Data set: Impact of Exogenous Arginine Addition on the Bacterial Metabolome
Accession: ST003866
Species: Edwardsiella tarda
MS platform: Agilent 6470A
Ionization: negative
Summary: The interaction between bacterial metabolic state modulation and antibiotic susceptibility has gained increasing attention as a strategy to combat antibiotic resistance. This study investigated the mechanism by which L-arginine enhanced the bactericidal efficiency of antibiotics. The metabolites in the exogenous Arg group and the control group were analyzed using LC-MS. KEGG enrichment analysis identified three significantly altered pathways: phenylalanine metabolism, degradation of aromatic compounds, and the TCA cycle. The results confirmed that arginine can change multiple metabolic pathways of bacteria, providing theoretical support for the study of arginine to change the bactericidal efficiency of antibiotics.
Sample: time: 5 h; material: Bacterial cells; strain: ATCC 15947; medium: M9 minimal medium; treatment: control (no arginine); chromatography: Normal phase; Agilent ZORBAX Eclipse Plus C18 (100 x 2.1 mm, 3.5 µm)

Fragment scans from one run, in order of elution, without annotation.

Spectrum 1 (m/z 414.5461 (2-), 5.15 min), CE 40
60.7092	4
78.9578	100
96.9686	8
101.2875	5
109.6293	5
122.0478	4
134.0462	7
138.8159	4
204.0521	7
220.1835	15
220.2100	17
339.0784	5
342.4679	5
355.1093	5
558.9470	6

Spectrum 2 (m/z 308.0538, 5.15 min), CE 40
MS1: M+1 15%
78.9578	100
87.0075	19
133.0507	14
134.0452	11
135.0302	26
147.8483	7
149.0457	13
171.0057	75
176.0571	55
177.0405	16
221.8462	34
303.3666	8
308.0547	15

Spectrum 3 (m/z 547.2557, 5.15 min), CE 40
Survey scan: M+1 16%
78.9577	30
182.1590	9
218.1324	100
243.1450	18
300.1697	18
494.6861	9
547.2578	54

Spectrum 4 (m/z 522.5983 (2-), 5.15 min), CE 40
73.0839	11
78.9578	59
96.9679	10
100.0028	30
100.5387	10
111.0189	24
118.0498	18
126.9278	9
127.0511	15
128.0338	69
134.0463	19
144.0297	24
146.0448	14
218.7148	10
218.7353	100
267.2321	25

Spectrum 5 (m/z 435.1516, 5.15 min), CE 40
78.9577	16
96.9687	5
110.9842	5
167.0106	5
176.0569	3
185.0218	3
204.0516	7
218.7749	2
224.8489	3
257.0679	7
267.2325	100
267.2656	4
268.2351	4
306.2407	2
336.0983	3
435.1502	16

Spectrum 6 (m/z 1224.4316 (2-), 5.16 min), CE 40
177.0159	2
186.0757	1
198.0401	2
214.0712	11
216.0504	2
218.6115	2
221.0058	2
280.0432	8
298.0513	1
300.0706	2
449.1790	2
545.1543	1
670.2073	1
688.2175	6
689.2237	1
887.2648	2
1080.3676	2
1130.8904	4
1131.3827	3
1215.4281	3
1215.9119	2
1224.4147	100

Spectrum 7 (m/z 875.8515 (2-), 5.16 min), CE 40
127.0495	5
128.0339	10
142.2826	2
143.0807	2
156.1121	2
184.0583	2
202.0694	4
218.3301	6
218.3569	9
238.1176	2
242.1119	2
282.1071	2
358.0991	2
371.1517	2
485.2069	2
548.2070	3
660.2676	4
858.2946	2
866.8267	2
866.9361	3
875.8425	100
1169.0597	2

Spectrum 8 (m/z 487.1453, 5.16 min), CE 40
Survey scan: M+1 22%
78.9579	29
82.0281	9
96.9687	8
128.0340	15
150.0412	16
176.0571	33
204.0515	100
282.0840	11
387.1161	22

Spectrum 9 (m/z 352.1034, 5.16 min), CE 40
67.9716	25
78.9779	22
112.0393	52
149.0330	40
156.0009	25
162.0560	34
190.0724	41
220.0838	100
224.8492	43
232.0973	47
252.0550	23
264.0738	94
276.0878	26
320.0780	56
343.0156	25
352.1031	72

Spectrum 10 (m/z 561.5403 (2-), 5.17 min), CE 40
78.9578	100
96.9687	6
127.0502	9
128.0341	14
134.0460	8
172.8896	8
190.3148	7
199.0723	7
205.8954	7
217.9091	10
260.0721	10
303.4365	7
331.1362	7
431.2803	7
561.5425	29
739.0411	10
819.0261	11
828.5595	8
898.8345	8

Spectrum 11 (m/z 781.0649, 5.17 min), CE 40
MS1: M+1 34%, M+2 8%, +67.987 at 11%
78.9578	100
134.0460	17
214.8602	45
230.8549	67
244.1640	8
245.8418	33
247.8577	32
248.8655	9
256.8702	16
271.8569	10
272.8659	10
284.9012	25
312.8954	8
315.3378	9
329.8841	9
347.8976	18
364.9035	10
478.9395	14
479.9409	13
564.0026	22
564.9984	11
781.0651	83

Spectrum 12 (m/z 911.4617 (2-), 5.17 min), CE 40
127.0498	9
128.0347	3
180.0778	2
180.1132	5
181.0619	3
198.0884	4
198.1248	2
223.1561	3
224.1036	4
237.0983	8
242.1139	8
255.1093	13
370.1753	2
450.1635	4
454.2101	2
468.1753	2
472.2196	3
833.5074	3
902.4556	27
902.9581	12
903.4675	3
911.4649	100

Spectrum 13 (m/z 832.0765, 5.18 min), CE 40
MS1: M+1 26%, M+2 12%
78.9579	50
280.8591	28
296.9167	14
329.9691	11
334.9092	17
694.5246	11
832.0781	100

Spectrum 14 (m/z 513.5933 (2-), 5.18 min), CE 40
78.9577	75
78.9621	15
82.7046	13
96.9683	34
111.0188	25
128.0338	17
134.0459	97
149.3750	14
178.4491	15
211.0013	18
217.0467	18
217.0831	19
218.6591	40
218.6860	100
257.3796	14
261.0738	20
601.8418	17
912.3562	17

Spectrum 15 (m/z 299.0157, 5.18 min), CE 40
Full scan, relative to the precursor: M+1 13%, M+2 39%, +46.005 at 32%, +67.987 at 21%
88.0394	38
96.9390	36
96.9595	39
119.0490	100
151.0167	45
176.9971	45
197.0024	54
258.1212	41
299.0165	77

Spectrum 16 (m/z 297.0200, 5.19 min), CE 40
78.9580	85
89.0231	100
94.9937	39
96.9688	50
147.0988	37
152.9962	52
192.9920	81
195.0079	43
224.8543	77
229.0351	42
229.1555	59
297.0219	53

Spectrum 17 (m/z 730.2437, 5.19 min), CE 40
78.9578	100
80.9620	5
96.9683	10
111.0185	4
128.0342	6
134.0458	8
158.9244	11
160.9285	1
163.0152	2
191.0099	2
208.0370	3
272.9572	4
339.0783	2
340.0801	1
341.0754	5
346.0549	3
382.0928	2
383.0881	5
408.0093	2
462.0587	2
463.0544	3
586.1291	2

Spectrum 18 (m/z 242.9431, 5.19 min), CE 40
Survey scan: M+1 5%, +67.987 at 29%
59.0124	4
68.9946	4
94.9934	4
118.9650	20
128.9955	12
130.9929	3
139.0393	3
146.9603	79
171.0068	4
174.9552	100
199.8737	3

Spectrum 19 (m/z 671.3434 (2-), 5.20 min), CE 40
96.0073	12
98.0229	5
113.0338	5
127.0496	12
128.0342	5
154.0970	4
169.0964	4
226.1547	6
237.1333	6
323.1709	7
326.1827	5
365.1937	6
382.2186	5
640.3185	5
649.3235	6
653.3349	4
653.8232	10
654.3140	4
662.3368	44
662.8317	13
671.3422	100
850.4148	4

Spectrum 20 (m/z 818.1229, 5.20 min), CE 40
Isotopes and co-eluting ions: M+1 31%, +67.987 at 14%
58.0573	6
63.0914	7
78.9578	100
96.9689	6
134.0461	33
155.2045	5
184.9697	6
208.0358	8
210.9993	7
241.0363	6
263.0411	7
339.0785	10
355.7761	7
363.2592	7
451.8553	7
600.0931	6
653.0707	8
708.1260	6
730.1045	29
750.1399	11
795.4008	8

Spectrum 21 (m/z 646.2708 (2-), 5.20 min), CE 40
96.0076	19
127.0500	20
128.0340	45
145.0605	16
146.0449	12
184.0718	11
218.4152	12
218.4407	46
377.1438	9
381.1412	12
403.1225	20
411.1511	11
607.2504	9
616.2619	45
622.2614	25
628.2601	9
630.8021	10
631.2635	75
631.7670	30
637.2632	53
637.7681	24
646.2690	100

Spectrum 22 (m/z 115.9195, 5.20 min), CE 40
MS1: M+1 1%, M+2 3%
59.0126	1
73.0282	4
74.0235	1
98.0235	1
99.9246	57
100.9246	2
115.9196	100

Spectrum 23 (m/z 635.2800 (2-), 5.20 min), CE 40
95.0236	2
96.0078	5
98.0229	2
99.0186	3
127.0501	8
128.0340	6
145.0607	12
152.0697	2
184.0719	4
187.1200	3
201.0981	2
242.0924	3
260.1034	3
381.1409	9
411.1517	10
611.2682	2
620.2750	9
620.7757	5
626.2739	11
626.7749	5
635.2788	100
841.3970	3

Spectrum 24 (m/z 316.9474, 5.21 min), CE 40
76.0471	11
112.9845	100
128.9948	10
143.8923	10
149.0013	12
169.0070	19
180.9718	10
192.9910	14
198.1834	10
212.9972	11
233.0039	10

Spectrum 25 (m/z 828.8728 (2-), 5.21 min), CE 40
119.0488	5
127.0497	7
128.0339	4
134.0456	6
144.1129	4
146.0595	3
153.0662	3
154.0612	21
166.0615	3
167.0451	4
170.0918	3
184.0708	6
210.0865	5
220.6934	9
378.1390	3
511.9963	6
784.8391	4
806.8599	26
807.3644	11
810.3940	3
819.8781	4
828.8727	100

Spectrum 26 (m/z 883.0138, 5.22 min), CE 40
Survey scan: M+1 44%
78.9580	100
88.0389	34
108.8938	33
134.0461	61
230.8549	71
284.8998	38
345.3675	39
391.9917	90
511.7574	30
526.4203	34
681.4512	33
814.8463	38
841.0079	70

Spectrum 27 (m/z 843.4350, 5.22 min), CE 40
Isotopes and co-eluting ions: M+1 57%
73.0397	31
78.9578	92
127.0498	42
134.0567	38
223.7644	75
825.4225	40
843.4385	100

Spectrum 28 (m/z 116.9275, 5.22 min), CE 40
73.0283	2
99.9246	17
100.9248	2
116.9278	100

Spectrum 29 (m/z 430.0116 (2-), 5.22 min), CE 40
78.9579	100
134.0463	3
214.8600	2
218.1448	4
230.8542	3
247.8579	1
271.8589	1
284.9027	2
347.9002	2
409.0069	1
430.0131	1
478.9364	1
479.9426	1
564.0031	2
739.0542	1
781.0668	7
782.0720	1

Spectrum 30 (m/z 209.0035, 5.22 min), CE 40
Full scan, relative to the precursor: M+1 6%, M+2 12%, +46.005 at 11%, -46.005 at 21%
62.9875	5
68.9943	8
75.0039	6
76.9482	5
87.9243	9
92.9945	42
104.9947	57
120.9381	7
121.0282	24
125.0009	51
139.0018	6
140.9967	5
141.0165	5
142.9916	11
143.0110	5
145.0072	100
165.0179	11
168.9917	11
180.9884	11
188.9971	21
189.0148	6
209.0056	54

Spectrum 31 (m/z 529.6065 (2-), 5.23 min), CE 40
78.9579	98
82.2334	7
88.0390	8
96.0077	12
96.9682	29
100.0027	100
100.0392	11
102.6807	7
111.0188	68
128.0344	12
134.0461	58
144.0289	90
148.0620	52
211.0009	34
218.8543	65
303.4426	8
346.0544	16
463.0753	12
485.7063	8
515.5461	8
609.1532	11
915.1962	45

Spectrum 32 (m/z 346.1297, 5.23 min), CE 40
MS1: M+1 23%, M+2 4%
78.9579	27
91.0540	31
146.9707	8
163.0392	100
175.0396	22
181.8966	12
195.2011	9
219.0932	16
219.1183	61
253.9536	8
258.1144	15
346.1255	11

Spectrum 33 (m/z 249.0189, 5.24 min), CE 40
68.9946	4
81.0134	4
101.0197	8
112.9844	100
116.9944	6
118.9933	5
120.9897	4
125.0027	5
129.1015	3
144.9896	4
145.0098	7
150.0373	3
152.9960	3
160.9848	5
164.9975	5
165.0150	5
180.9912	5
181.0490	3
185.0019	6
185.0217	5
208.9861	6
228.9919	8

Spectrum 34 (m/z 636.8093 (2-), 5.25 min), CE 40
88.0385	11
96.0073	14
127.0498	17
128.0337	12
130.0855	11
145.0598	13
195.0765	10
220.8611	18
222.1236	14
240.1350	15
282.1934	19
467.2724	12
485.2823	10
583.2718	14
605.2896	23
605.7905	17
614.2889	25
614.7916	13
627.2950	28
627.8026	36
628.3013	19
636.8054	100

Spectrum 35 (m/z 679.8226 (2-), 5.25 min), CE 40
96.0074	15
98.0237	10
113.0345	17
116.0696	9
127.0503	24
128.0345	37
166.0980	10
184.0708	10
218.6420	56
259.1203	17
297.1574	13
467.2714	16
648.8063	33
649.3038	14
657.8087	34
658.3109	22
661.2727	9
670.3162	14
670.8180	52
671.3186	26
671.8337	9
679.8219	100

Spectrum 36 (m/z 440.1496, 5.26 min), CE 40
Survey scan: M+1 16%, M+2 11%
54.9928	10
77.8716	11
78.9577	26
114.9271	11
119.0489	14
127.0496	18
133.9256	12
180.0662	34
184.1081	14
208.1080	12
316.0609	13
419.6791	15
422.1384	33
440.1443	100

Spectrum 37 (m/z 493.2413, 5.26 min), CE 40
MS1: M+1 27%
78.9579	40
96.0073	13
108.0555	17
173.9172	18
220.2607	94
267.2354	18
296.2668	26
347.4213	17
475.1814	18
493.2423	100

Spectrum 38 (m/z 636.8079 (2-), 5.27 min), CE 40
88.0389	15
96.0075	22
98.0235	13
113.0345	12
127.0497	13
128.0339	16
195.0768	13
218.1714	46
222.1251	14
282.1932	18
300.2049	13
354.1789	15
485.2820	9
605.2889	16
614.2869	12
614.7989	14
621.2795	11
627.2930	22
627.8029	39
628.3032	21
636.8079	100
681.2649	11

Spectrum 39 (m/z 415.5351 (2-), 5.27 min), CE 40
78.9579	100
128.0344	1
134.0462	6
222.4137	1
272.9538	1
314.9266	1
321.0450	1
394.5301	5
449.9821	1
710.1007	4
752.1124	8
753.1323	1

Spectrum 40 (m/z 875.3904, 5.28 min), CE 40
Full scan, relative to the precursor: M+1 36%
71.1037	15
93.0445	33
95.0241	17
96.0076	31
98.0234	37
98.9265	15
101.0242	17
110.0233	27
113.0343	30
127.0509	16
130.0614	19
130.0863	15
145.1885	14
151.0863	17
210.0312	16
544.2476	18
629.0316	20
725.2983	24
813.3590	49
857.3910	54
875.3926	100

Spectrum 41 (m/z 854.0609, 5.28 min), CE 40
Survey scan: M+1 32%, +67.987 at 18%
78.9578	74
96.0077	32
132.9002	22
153.0456	20
314.9262	58
360.1744	27
363.0427	27
426.7234	22
499.4236	23
812.0557	77
813.8660	24
854.0648	100

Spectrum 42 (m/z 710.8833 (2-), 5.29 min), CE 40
98.0232	3
113.0344	3
113.0706	2
127.0502	10
128.0340	4
153.0655	3
155.0810	3
208.1088	2
224.1038	4
226.1196	3
228.1714	5
243.1454	2
303.4568	2
340.1620	2
483.2322	5
574.2807	10
667.3428	3
688.8690	100
689.3710	41
689.8712	6
696.3630	2
710.8845	22

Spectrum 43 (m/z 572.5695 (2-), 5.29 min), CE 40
88.0393	14
96.0077	9
96.9680	13
98.0233	5
116.0697	5
127.0501	18
128.0337	11
130.0863	4
134.0459	4
170.0551	7
204.0504	7
217.8558	9
217.9000	6
224.8645	5
228.1715	4
243.1438	4
250.1518	5
383.1924	16
511.9354	4
555.2688	6
572.5694	100
1066.1718	7

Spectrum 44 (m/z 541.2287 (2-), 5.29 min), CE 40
78.9578	20
113.0346	19
119.0493	11
127.0503	22
128.0343	12
144.0296	14
148.0609	17
153.0656	10
167.0457	11
170.0922	11
176.0715	14
180.0659	14
219.0520	25
219.0777	38
290.1512	10
356.1435	12
409.1631	15
497.2027	49
519.2142	55
519.7202	23
532.7345	10
541.2242	100

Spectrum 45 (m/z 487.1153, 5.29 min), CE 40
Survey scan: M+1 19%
73.0280	2
78.9578	100
96.9682	18
101.0703	1
102.0546	1
117.0176	3
127.0499	2
128.0337	7
130.0856	1
145.0599	2
146.0448	2
208.0367	2
290.0030	1
339.0768	3
357.0387	2
357.0887	38
358.1959	2
369.0885	15
387.0958	1
487.1146	39

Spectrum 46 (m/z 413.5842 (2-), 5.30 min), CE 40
78.9578	100
96.9683	24
134.0464	9
158.9247	7
168.0284	3
208.1077	4
226.1191	4
241.0725	9
242.0786	4
272.9561	3
280.0350	10
285.0989	3
303.4449	3
328.0455	2
346.0555	20
394.1134	2
395.1566	4
401.1460	3
408.0096	4
413.5838	58
419.1565	6
481.1134	10

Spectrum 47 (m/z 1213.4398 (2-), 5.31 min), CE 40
186.0764	1
198.0389	3
214.0714	19
215.0739	1
216.0506	5
217.7873	8
258.0605	1
300.0722	3
303.3484	1
303.4465	1
318.0831	1
399.1035	1
548.3917	1
879.5618	1
1020.3719	1
1113.9247	2
1114.4174	1
1119.8960	1
1191.0214	1
1204.4520	2
1204.9308	1
1213.4398	100

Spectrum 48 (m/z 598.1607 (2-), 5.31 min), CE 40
88.0394	7
96.9682	18
98.0237	5
111.0187	12
116.0704	6
127.0499	20
128.0339	12
134.0470	6
158.9243	37
164.0706	5
184.0723	5
218.3287	9
218.3543	28
222.1244	6
240.1345	5
272.9578	12
384.9843	8
399.0993	12
402.9967	17
589.1553	11
598.1614	100
793.3282	6

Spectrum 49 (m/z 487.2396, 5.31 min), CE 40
73.0283	2
78.9578	100
96.9683	16
102.0549	1
117.0182	5
127.0496	2
128.0339	6
130.0859	1
145.0608	1
146.0448	2
163.0164	1
191.0109	1
208.0369	1
339.0783	3
357.0888	38
358.1979	2
369.0885	15
469.2292	1
487.2381	12

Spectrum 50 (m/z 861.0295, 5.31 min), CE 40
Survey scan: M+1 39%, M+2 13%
78.9576	33
127.0499	6
134.0459	6
214.8594	7
230.8544	20
237.0984	5
247.8590	5
255.1075	6
292.8103	35
309.8127	23
310.8213	71
324.8001	100
347.9019	6
406.8443	7
541.8981	12
558.8998	10
625.9568	13
643.9670	7
695.0214	6
819.0268	14
843.0237	13
861.0320	33

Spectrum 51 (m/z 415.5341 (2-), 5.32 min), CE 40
69.3670	1
71.5080	1
78.9578	100
88.0389	2
89.7053	1
96.9685	4
115.0873	1
128.0344	4
129.1022	2
134.0462	6
152.3107	1
201.3837	1
218.9026	2
218.9244	13
226.0484	2
260.9678	2
286.1772	2
288.7299	1
394.5297	4
449.9843	1
710.1031	4
752.1184	6

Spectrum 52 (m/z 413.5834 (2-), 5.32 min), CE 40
78.9578	100
96.9683	27
134.0456	9
158.9240	6
208.1083	3
218.8411	7
218.8682	6
241.0724	11
242.0804	3
243.0866	2
258.9705	3
272.9579	3
280.0341	8
285.0992	3
303.4431	2
346.0554	16
395.1577	2
401.1467	3
413.5840	59
419.1572	5
420.1587	3
481.1142	7

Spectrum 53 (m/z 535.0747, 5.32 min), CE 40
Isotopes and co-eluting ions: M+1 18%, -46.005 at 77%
78.9578	100
96.9682	18
127.0509	7
172.9973	8
217.9994	7
218.0270	12
218.0623	37
219.0033	7
219.0319	9
219.0535	17
219.0739	21
219.0957	10
230.0181	11
248.0303	22
302.0430	9
357.0893	10
361.0616	22
370.0264	11
379.0700	9
399.1001	30
401.0540	14
447.0578	18

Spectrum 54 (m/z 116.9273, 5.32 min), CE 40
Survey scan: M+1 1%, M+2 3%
73.0281	1
99.9245	17
100.9246	2
116.9276	100

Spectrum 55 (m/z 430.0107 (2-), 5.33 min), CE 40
78.9579	100
128.0342	1
134.0461	2
214.8599	2
230.8541	3
247.8581	1
284.9024	1
347.8996	1
362.0654	1
391.9919	1
479.9417	1
564.0004	2
582.0159	1
739.0598	1
781.0643	6
782.0714	1

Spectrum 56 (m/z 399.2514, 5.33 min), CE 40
78.9580	100
96.9684	28
323.1017	1
357.0887	18

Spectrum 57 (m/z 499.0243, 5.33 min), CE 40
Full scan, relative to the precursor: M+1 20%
78.9577	31
96.9683	5
178.8833	37
179.8919	2
180.8990	8
196.8940	100
218.2135	2
218.2415	5
219.0534	3
219.0742	4
219.0942	2
233.9388	1
263.9182	2
264.9215	2
297.7719	1
392.9968	2
401.1889	1
409.9995	2
411.0028	5
453.0143	8
454.2715	2
499.0242	37

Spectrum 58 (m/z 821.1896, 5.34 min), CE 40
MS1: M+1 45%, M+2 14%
78.9578	100
96.9683	24
323.1013	1
357.0890	20
398.9742	1
399.0497	1
399.0992	91
400.1040	3
501.0487	1

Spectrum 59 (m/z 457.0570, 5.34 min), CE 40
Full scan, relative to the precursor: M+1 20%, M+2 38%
53.8976	2
78.9578	100
88.0389	2
96.9683	29
98.9724	2
221.8339	4
221.8590	3
241.3000	2
280.1400	2
357.0890	20
379.0689	3
399.0998	73
399.1608	3
400.1065	2
411.0038	2
415.0042	3
457.0565	6

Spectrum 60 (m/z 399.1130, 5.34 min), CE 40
78.9580	100
96.9684	29
323.0997	1
357.0888	17

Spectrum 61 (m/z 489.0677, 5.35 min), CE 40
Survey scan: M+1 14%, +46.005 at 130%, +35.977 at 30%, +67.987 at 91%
78.9578	100
96.9681	11
128.0340	7
134.0462	14
172.9980	20
181.0260	12
208.0370	16
230.0195	19
248.0299	31
253.2173	9
283.0463	13
301.0567	7
302.0407	13
359.0883	7
361.0607	37
379.0724	33
401.0535	19
412.2602	5
421.0831	12
435.4604	12
443.0680	10

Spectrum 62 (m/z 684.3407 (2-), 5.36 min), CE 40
96.0072	3
98.0230	3
109.0388	2
119.0489	3
127.0497	6
128.0341	4
130.0860	12
144.0769	2
166.0605	5
167.0437	2
169.0971	4
184.0717	10
218.6263	7
249.1344	3
256.2020	3
276.0972	3
442.2422	3
545.7705	12
546.2721	5
560.2723	5
675.3242	3
684.3506	100

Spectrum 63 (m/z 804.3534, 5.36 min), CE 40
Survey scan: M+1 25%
78.9576	100
93.0445	47
96.0077	47
113.0344	81
115.9413	32
153.0295	34
464.0148	31
690.9289	38
694.8149	44
742.3217	100
786.3475	54
804.3588	68
